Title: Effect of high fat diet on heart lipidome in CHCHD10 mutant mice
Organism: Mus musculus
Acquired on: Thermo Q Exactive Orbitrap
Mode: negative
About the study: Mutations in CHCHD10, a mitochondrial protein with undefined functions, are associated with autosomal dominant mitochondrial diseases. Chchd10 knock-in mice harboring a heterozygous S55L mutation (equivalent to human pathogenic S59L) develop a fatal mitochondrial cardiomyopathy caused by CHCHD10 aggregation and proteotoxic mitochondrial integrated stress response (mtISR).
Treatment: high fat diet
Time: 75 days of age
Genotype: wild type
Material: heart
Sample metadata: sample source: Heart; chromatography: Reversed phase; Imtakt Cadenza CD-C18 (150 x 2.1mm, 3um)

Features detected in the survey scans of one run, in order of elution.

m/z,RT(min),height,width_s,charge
838.5614,5.56,5.7e4,5,-
583.3280,5.56,5.4e4,7,-
1100.6531,5.56,4.8e4,6,-
461.2679,5.58,1.6e5,12,1
622.2890,5.58,1.1e5,8,1
612.2531,5.58,1.1e5,8,-
411.2425,5.58,9.8e4,6,-
1151.6508,5.58,7.0e4,7,1
496.2685,5.58,6.9e4,7,-
1087.5986,5.58,6.5e4,14,-
560.2389,5.58,6.4e4,9,-
1045.6265,5.58,5.5e4,7,1
207.1391,5.58,5.4e4,38,-
630.3427,5.58,5.3e4,7,-
784.2683,5.58,5.1e4,9,-
690.2765,5.58,5.0e4,12,-
552.3316,5.58,4.8e4,6,-
483.2732,5.60,2.3e5,7,1
768.2940,5.60,7.0e4,11,1
701.2796,5.60,5.0e4,9,-
528.2735,5.62,4.6e5,8,1
567.2879,5.64,2.5e5,9,1
526.3151,5.64,1.1e5,7,1
858.5330,5.64,6.2e4,12,1
520.2698,5.64,5.6e4,8,-
253.2174,5.64,4.9e4,7,-
249.9783,5.66,2.6e5,5,-
235.9263,5.66,2.0e5,5,-
362.2374,5.68,4.0e5,8,1
658.3348,5.68,1.5e5,9,1
559.3044,5.68,6.2e4,8,1
665.2921,5.68,5.4e4,9,-
623.3204,5.68,5.2e4,6,-
475.1753,5.68,5.2e4,13,1
663.3456,5.68,4.8e4,7,-
801.9851,5.70,2.7e5,7,1
407.1878,5.70,2.0e5,18,1
424.1781,5.70,1.8e5,18,1
682.3347,5.70,1.2e5,10,1
784.9947,5.70,9.6e4,6,-
607.3380,5.70,8.9e4,8,-
642.3190,5.70,6.3e4,7,-
561.2570,5.72,1.3e5,7,-
606.3426,5.72,9.6e4,8,-
631.3370,5.72,8.0e4,7,-
596.2384,5.72,7.6e4,7,1
293.2126,5.72,5.9e4,7,-
577.2766,5.74,1.6e5,8,1
337.2060,5.74,1.0e5,7,1
574.2564,5.74,7.8e4,7,-
629.2470,5.74,6.3e4,8,-
645.2643,5.74,5.2e4,7,-
529.3324,5.74,4.8e4,7,-
643.3198,5.76,1.5e5,10,1
554.2876,5.76,1.3e5,7,1
504.2741,5.76,8.5e4,7,1
640.3631,5.76,8.4e4,7,1
594.2656,5.76,6.9e4,7,1
250.1451,5.78,1.1e5,11,-
307.1953,5.78,6.6e4,7,-
593.3043,5.80,2.2e5,10,1
551.2612,5.80,1.7e5,7,1
279.2332,5.80,1.1e5,8,1
568.2492,5.80,8.0e4,6,-
619.2488,5.80,5.0e4,7,-
559.3755,5.80,4.9e4,7,1
468.3339,5.80,4.8e4,8,1
417.2112,5.82,6.5e4,21,1
388.2533,5.84,2.5e5,8,1
512.3210,5.86,9.8e4,7,1
255.2333,5.88,3.0e5,7,1
502.2951,5.88,2.9e5,8,1
243.1968,5.88,2.5e5,8,1
444.3337,5.88,1.7e5,7,1
611.2737,5.88,7.1e4,7,1
662.2714,5.88,5.2e4,7,1
594.2834,5.90,1.6e5,8,1
608.3193,5.94,3.2e5,8,1
535.3050,5.94,1.5e5,8,1
480.3105,5.94,1.1e5,8,1
676.3068,5.94,8.8e4,8,1
530.3026,5.94,7.6e4,8,-
381.2322,5.94,5.8e4,7,-
592.3044,5.96,9.9e4,8,-
558.3253,5.96,5.9e4,7,-
473.2831,5.98,3.1e5,8,1
281.2488,6.02,4.6e5,8,1
470.3491,6.02,2.6e5,9,1
538.3368,6.02,1.3e5,7,1
684.3506,6.02,8.0e4,7,1
608.3571,6.02,5.1e4,8,-
651.3261,6.08,2.0e5,7,-
556.3467,6.08,1.2e5,6,1
585.3044,6.08,1.2e5,7,1
572.3843,6.08,1.1e5,8,-
624.3064,6.08,9.8e4,5,-
590.3806,6.08,9.2e4,6,-
554.2890,6.08,8.0e4,9,1
712.2764,6.08,7.0e4,5,-
409.2366,6.08,6.7e4,9,-
832.2801,6.08,5.8e4,6,-
513.3697,6.08,5.6e4,5,-
703.2952,6.08,4.8e4,5,-
488.3595,6.10,4.4e5,9,1
618.3184,6.10,4.2e5,8,1
702.3218,6.10,4.1e5,7,1
556.3178,6.10,4.0e5,7,-
650.3078,6.10,1.7e5,8,-
686.3053,6.10,1.6e5,7,1
696.3050,6.10,1.5e5,8,1
764.2925,6.10,1.1e5,10,1
1155.6818,6.10,9.8e4,6,1
718.2954,6.10,9.5e4,7,-
770.3088,6.10,9.2e4,7,-
719.3133,6.10,9.1e4,7,-
714.2772,6.10,8.8e4,7,1
575.3967,6.10,8.7e4,8,-
754.2934,6.10,8.0e4,6,-
353.2156,6.10,5.1e4,8,-
786.2831,6.10,4.8e4,6,-
506.3253,6.12,5.2e5,8,1
1087.6944,6.12,2.3e5,7,1
711.2691,6.12,5.9e4,7,-
624.3526,6.12,5.8e4,9,-
650.9494,6.12,5.4e4,13,-
1129.6669,6.14,2.8e5,7,1
1078.6687,6.14,1.5e5,5,1
1197.6542,6.14,1.2e5,5,-
753.2418,6.14,8.8e4,8,1
1146.6529,6.14,7.2e4,8,1
236.1053,6.14,6.6e4,20,-
820.5166,6.14,5.9e4,8,-
1214.6412,6.14,5.4e4,7,-
460.2834,6.15,3.7e5,7,1
624.2913,6.15,3.3e5,9,-
407.2205,6.15,2.2e5,12,1
688.2608,6.15,1.6e5,8,-
685.2542,6.15,1.3e5,8,1
628.3476,6.15,5.7e4,7,-
1051.6501,6.15,5.0e4,7,-
532.2985,6.17,2.5e5,8,1
1087.6339,6.17,1.5e5,7,1
1530.9919,6.17,1.1e5,6,1
1025.6365,6.17,1.0e5,6,1
1119.6287,6.17,9.5e4,7,-
654.3113,6.17,8.5e4,8,-
834.5328,6.17,7.7e4,12,-
540.0005,6.17,7.1e4,7,-
681.4098,6.17,6.8e4,8,-
255.2326,6.17,6.8e4,8,-
376.2523,6.17,5.8e4,5,-
619.3406,6.17,5.7e4,9,-
640.2565,6.17,5.6e4,7,-
584.3204,6.17,5.3e4,6,-
1103.6506,6.19,5.3e5,8,1
670.2888,6.19,3.6e5,8,1
660.2898,6.19,3.1e5,8,1
625.3109,6.19,2.9e5,10,1
1052.6539,6.19,2.7e5,7,1
598.2888,6.19,2.0e5,9,1
1171.6403,6.19,1.9e5,7,1
692.2800,6.19,1.9e5,9,-
738.2768,6.19,1.8e5,8,1
1120.6383,6.19,1.4e5,7,1
744.2937,6.19,1.3e5,10,1
693.2964,6.19,1.3e5,10,-
1188.6242,6.19,1.1e5,7,1
584.3587,6.19,8.4e4,6,-
728.2765,6.19,8.3e4,9,1
1165.6225,6.19,8.0e4,6,1
1187.6138,6.19,7.4e4,8,-
1093.6213,6.19,7.3e4,6,1
1009.7069,6.19,6.8e4,7,-
806.2636,6.19,6.5e4,9,-
655.2979,6.19,6.2e4,8,-
641.2841,6.19,6.1e4,7,-
1239.6244,6.19,6.1e4,5,-
761.2824,6.19,5.9e4,9,-
710.2446,6.19,5.8e4,7,-
1155.6214,6.19,5.6e4,8,-
812.2814,6.19,5.0e4,9,-
307.2643,6.21,2.3e5,8,1
496.3643,6.21,1.5e5,8,1
1266.9856,6.21,9.2e4,154,-
666.2765,6.21,8.1e4,9,-
677.2799,6.21,7.7e4,10,-
760.2661,6.21,7.7e4,7,-
271.2279,6.21,6.0e4,13,-
727.2647,6.21,5.8e4,8,-
456.3111,6.21,5.7e4,6,-
523.3044,6.21,5.5e4,7,-
325.2748,6.23,3.7e5,10,1
582.3620,6.23,8.0e4,5,-
354.1899,6.23,6.7e4,9,-
351.2208,6.23,6.0e4,7,-
269.2122,6.25,6.1e5,8,1
1136.7104,6.25,2.1e5,6,1
1204.6979,6.25,6.8e4,7,-
638.3681,6.25,5.1e4,8,-
1068.7230,6.27,5.4e5,7,1
703.3497,6.27,2.5e5,9,1
1085.7123,6.27,1.5e5,5,1
1153.6957,6.27,7.7e4,8,-
321.2104,6.27,7.4e4,7,-
761.3359,6.27,6.7e4,9,-
337.1997,6.27,6.2e4,9,-
687.3712,6.27,5.6e4,7,-
714.4691,6.27,5.5e4,7,-
294.1792,6.27,4.9e4,12,-
563.3618,6.29,5.9e5,9,1
625.3620,6.29,5.2e5,9,1
657.3520,6.29,2.8e5,9,-
1169.7699,6.29,2.6e5,6,1
658.3702,6.29,2.4e5,9,-
640.3716,6.29,1.3e5,9,-
1100.7753,6.29,1.3e5,7,-
771.3371,6.29,1.3e5,9,1
1237.7553,6.29,1.2e5,7,-
1118.7727,6.29,1.1e5,7,1
617.4163,6.29,8.7e4,6,-
639.3447,6.29,7.9e4,7,1
589.3744,6.29,7.1e4,8,-
288.2920,6.29,6.7e4,6,-
1153.7523,6.29,6.4e4,5,1
645.3347,6.29,6.3e4,12,-
839.3225,6.29,6.2e4,8,-
624.3532,6.29,5.6e4,8,-
793.3270,6.29,4.8e4,8,-
1094.7386,6.31,5.0e5,7,1
593.3037,6.31,4.2e5,10,1
709.3655,6.31,4.1e5,10,1
484.3315,6.31,3.3e5,7,-
1013.7302,6.31,3.1e5,6,1
693.3486,6.31,1.9e5,9,1
1006.6868,6.31,1.7e5,6,1
1162.7262,6.31,1.6e5,7,1
725.3400,6.31,1.5e5,8,-
631.3497,6.31,1.5e5,10,1
437.2671,6.31,1.4e5,8,-
463.2834,6.31,1.2e5,7,-
650.3077,6.31,1.0e5,9,-
1087.6949,6.31,1.0e5,7,-
721.3204,6.31,9.9e4,9,1
512.3621,6.31,9.5e4,6,-
719.3168,6.31,9.2e4,9,-
718.3161,6.31,8.6e4,8,-
571.3775,6.31,8.0e4,9,-
1111.7274,6.31,8.0e4,7,1
1186.7563,6.31,6.6e4,5,-
1081.7163,6.31,6.1e4,6,1
786.3024,6.31,6.0e4,7,-
1230.7129,6.31,5.6e4,6,-
506.3249,6.33,3.8e5,9,1
584.3391,6.33,1.4e5,9,1
694.9941,6.33,1.3e5,43,-
521.2824,6.33,1.1e5,6,1
569.3550,6.33,9.5e4,9,-
686.3046,6.33,9.0e4,7,-
726.3549,6.33,8.9e4,10,-
660.3498,6.33,6.1e4,8,-
710.3395,6.33,6.0e4,10,-
636.3407,6.33,5.8e4,7,-
599.3202,6.35,6.0e5,9,1
548.3015,6.35,2.2e5,8,1
702.3210,6.35,1.9e5,8,-
777.3520,6.35,1.1e5,10,-
659.3726,6.35,7.6e4,12,-
696.3043,6.35,7.6e4,12,-
980.6712,6.37,2.9e5,7,1
973.6272,6.37,1.5e5,8,1
1048.6592,6.37,8.4e4,6,1
519.2664,6.37,7.0e4,8,-
699.3371,6.37,6.5e4,9,-
624.3055,6.37,5.2e4,6,-
537.2567,6.39,2.7e5,8,1
665.3611,6.39,1.7e5,11,1
550.2561,6.39,1.2e5,8,1
572.2382,6.39,9.8e4,7,1
582.2369,6.39,9.6e4,7,1
556.3034,6.39,9.3e4,6,-
713.3518,6.39,8.1e4,9,1
536.2391,6.39,7.4e4,9,-
255.2325,6.39,6.4e4,6,-
588.2536,6.41,2.0e5,8,1
905.5654,6.41,9.2e4,6,1
510.2375,6.41,6.2e4,8,-
927.5476,6.41,6.1e4,5,-
605.2452,6.41,5.9e4,6,-
604.2278,6.41,4.9e4,5,-
687.3071,6.43,5.0e4,8,-
540.3889,6.43,4.9e4,8,-
619.3193,6.45,5.0e5,11,1
363.2156,6.45,4.9e4,5,-
938.6245,6.47,1.9e5,7,1
664.4200,6.47,1.1e5,9,1
682.4303,6.47,5.9e4,6,-
395.2473,6.47,5.3e4,7,-
698.2491,6.47,4.8e4,6,-
1013.7304,6.48,1.5e5,9,1
638.3051,6.48,1.5e5,11,-
393.2414,6.48,1.2e5,11,1
1078.6389,6.48,1.2e5,7,1
960.6055,6.48,1.2e5,6,1
606.2996,6.48,7.8e4,11,-
706.2908,6.48,7.2e4,9,-
655.2512,6.48,5.6e4,6,-
447.0922,6.50,4.1e5,8,1
615.2957,6.50,3.7e5,9,1
489.2772,6.50,3.3e5,7,1
401.0865,6.50,3.0e5,7,1
569.2977,6.50,2.8e5,9,-
970.6772,6.50,2.0e5,7,-
584.3580,6.50,1.8e5,8,1
689.3006,6.50,1.6e5,11,1
586.2897,6.50,1.6e5,8,1
637.2869,6.50,1.5e5,9,-
585.2625,6.50,1.5e5,8,-
1480.0070,6.50,1.4e5,5,1
1091.6405,6.50,1.2e5,7,1
633.2685,6.50,1.2e5,7,-
531.3469,6.50,1.0e5,7,-
288.2919,6.50,1.0e5,8,-
630.2621,6.50,8.0e4,11,-
1458.0269,6.50,7.8e4,5,-
611.2845,6.50,7.6e4,8,-
549.3081,6.50,7.3e4,5,-
631.2617,6.50,7.0e4,16,-
574.3173,6.50,6.6e4,6,-
634.8820,6.50,6.5e4,9,-
265.1477,6.50,6.3e4,11,-
757.2880,6.50,6.2e4,11,-
1024.5957,6.50,6.0e4,7,-
667.2674,6.50,5.9e4,5,-
587.2637,6.50,5.9e4,8,-
1081.7179,6.50,5.8e4,7,-
632.2865,6.50,5.5e4,8,-
653.2504,6.50,5.2e4,7,-
543.2964,6.52,2.8e5,8,1
1006.6864,6.52,1.8e5,9,1
1061.6525,6.52,1.7e5,7,1
626.2660,6.52,1.7e5,8,1
329.0471,6.52,1.4e5,6,-
483.3254,6.52,1.1e5,7,-
992.6591,6.52,1.0e5,7,-
1009.6402,6.52,1.0e5,7,1
673.2841,6.52,8.5e4,9,-
1113.6212,6.52,7.8e4,7,-
650.9491,6.52,7.7e4,6,1
1077.6284,6.52,7.5e4,5,-
1054.6093,6.52,7.4e4,7,-
485.0539,6.52,7.3e4,7,3
1051.6245,6.52,6.6e4,5,-
1032.7012,6.52,6.1e4,4,-
1129.6406,6.52,6.1e4,6,-
1056.6517,6.52,6.1e4,6,-
986.6214,6.54,4.2e5,7,1
605.2972,6.54,3.2e5,11,-
576.2715,6.54,2.0e5,8,-
552.3188,6.54,1.8e5,9,-
485.3667,6.54,1.7e5,7,-
957.5936,6.54,1.5e5,6,-
562.2550,6.54,8.8e4,9,-
705.2748,6.54,8.4e4,11,-
963.6317,6.54,7.4e4,5,-
1071.5971,6.54,6.5e4,5,-
506.2890,6.54,5.0e4,8,-
485.6153,6.54,4.8e4,7,-
592.3622,6.56,4.7e5,9,-
563.2721,6.56,3.1e5,9,1
504.3099,6.56,1.2e5,7,-
608.2525,6.56,1.2e5,8,-
598.2530,6.56,8.9e4,8,-
979.5771,6.56,7.3e4,5,-
536.2528,6.56,6.4e4,12,-
1123.6201,6.56,6.1e4,7,-
682.2560,6.56,5.8e4,13,-
1085.6657,6.58,2.1e5,7,1
614.2685,6.58,1.9e5,9,1
1100.6041,6.58,1.5e5,6,1
1192.6218,6.58,6.0e4,5,-
362.8752,6.58,5.2e4,6,-
964.6773,6.58,5.1e4,5,-
1107.6478,6.60,3.7e5,6,1
683.2825,6.60,2.1e5,15,-
697.3573,6.60,1.5e5,11,1
464.3146,6.60,1.1e5,7,-
699.2448,6.60,9.8e4,9,-
1078.6216,6.60,9.6e4,5,-
248.9218,6.60,8.1e4,12,-
735.2960,6.62,4.1e5,9,1
1199.6488,6.62,3.8e5,6,1
729.2789,6.62,2.1e5,8,1
1221.6299,6.62,2.1e5,7,1
803.2834,6.62,1.3e5,9,1
751.2697,6.62,1.3e5,11,-
594.3443,6.62,1.1e5,7,-
752.2860,6.62,1.0e5,8,1
700.2730,6.62,8.0e4,9,-
942.1034,6.62,5.3e4,5,-
865.2536,6.62,4.9e4,7,-
